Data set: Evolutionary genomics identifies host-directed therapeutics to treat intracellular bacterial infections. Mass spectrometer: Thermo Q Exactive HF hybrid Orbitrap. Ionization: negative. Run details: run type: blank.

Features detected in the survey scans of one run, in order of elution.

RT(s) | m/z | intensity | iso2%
763 | 271.984 | 9.0e4 | -
763 | 663.521 | 7.7e4 | -
763 | 377.086 | 2.4e5 | -
763 | 285.979 | 1.5e5 | -
763 | 450.089 | 1.5e5 | -
763 | 379.083 | 7.0e4 | -
763 | 343.213 | 6.8e4 | -
763 | 257.984 | 2.7e5 | -
763 | 243.968 | 2.3e5 | -
763 | 407.284 | 1.6e5 | -
763 | 353.003 | 1.1e5 | -
763 | 413.024 | 9.2e4 | -
763 | 485.237 | 8.8e4 | -
763 | 561.304 | 7.5e4 | -
763 | 298.984 | 7.0e4 | -
764 | 421.299 | 2.4e5 | -
764 | 259.963 | 2.0e5 | -
764 | 519.150 | 1.9e5 | -
764 | 232.925 | 1.5e5 | -
764 | 388.162 | 1.4e5 | -
764 | 401.130 | 1.4e5 | -
764 | 535.386 | 1.0e5 | -
764 | 304.034 | 6.9e4 | -
764 | 286.112 | 3.0e5 | -
764 | 230.049 | 2.9e5 | -
764 | 302.089 | 2.0e5 | -
764 | 221.004 | 2.0e5 | -
764 | 235.020 | 1.3e5 | -
764 | 305.082 | 1.2e5 | -
764 | 229.989 | 1.1e5 | -
765 | 687.009 | 3.0e5 | -
765 | 620.977 | 2.9e5 | -
765 | 551.033 | 2.8e5 | -
765 | 524.960 | 2.6e5 | -
765 | 351.084 | 2.5e5 | -
765 | 701.024 | 2.4e5 | -
765 | 262.021 | 2.3e5 | -
765 | 403.021 | 2.3e5 | -
765 | 223.020 | 2.3e5 | -
765 | 576.974 | 2.2e5 | -
765 | 262.976 | 2.1e5 | -
765 | 494.970 | 2.1e5 | -
765 | 606.963 | 2.0e5 | -
765 | 442.957 | 1.9e5 | -
765 | 634.994 | 1.8e5 | -
765 | 633.037 | 1.8e5 | -
765 | 485.004 | 1.6e5 | -
765 | 306.981 | 1.6e5 | -
765 | 385.011 | 1.6e5 | -
765 | 412.967 | 1.5e5 | -
765 | 234.976 | 1.4e5 | -
765 | 403.001 | 1.3e5 | -
765 | 272.096 | 1.3e5 | -
765 | 321.018 | 1.1e5 | -
765 | 329.249 | 1.1e5 | -
765 | 553.013 | 9.4e4 | -
765 | 567.028 | 9.1e4 | -
765 | 258.080 | 8.5e4 | -
765 | 411.105 | 8.3e4 | -
765 | 535.002 | 8.3e4 | -
765 | 465.171 | 8.0e4 | -
765 | 715.039 | 8.0e4 | -
765 | 330.964 | 7.9e4 | -
765 | 438.982 | 7.0e4 | -
765 | 413.004 | 2.2e5 | -
765 | 480.991 | 1.5e5 | -
765 | 398.988 | 1.4e5 | -
765 | 331.000 | 1.4e5 | -
765 | 495.006 | 1.3e5 | -
765 | 427.019 | 1.1e5 | -
765 | 546.963 | 8.2e4 | -
765 | 562.994 | 8.2e4 | -
765 | 345.016 | 8.0e4 | -
765 | 511.067 | 8.0e4 | -
765 | 577.010 | 6.8e4 | -
765 | 268.933 | 2.3e5 | -
765 | 282.948 | 2.0e5 | -
765 | 350.936 | 2.0e5 | -
765 | 446.955 | 1.0e5 | -
765 | 478.975 | 9.5e4 | -
765 | 418.924 | 8.0e4 | -
765 | 628.967 | 7.8e4 | -
766 | 364.951 | 1.6e5 | -
767 | 342.877 | 6.6e4 | -
767 | 260.874 | 1.0e5 | -
768 | 243.953 | 1.3e5 | -
768 | 396.972 | 9.0e4 | -
770 | 410.988 | 8.7e4 | -
772 | 246.981 | 7.2e4 | -
773 | 314.969 | 7.4e4 | -
774 | 328.985 | 8.9e4 | -
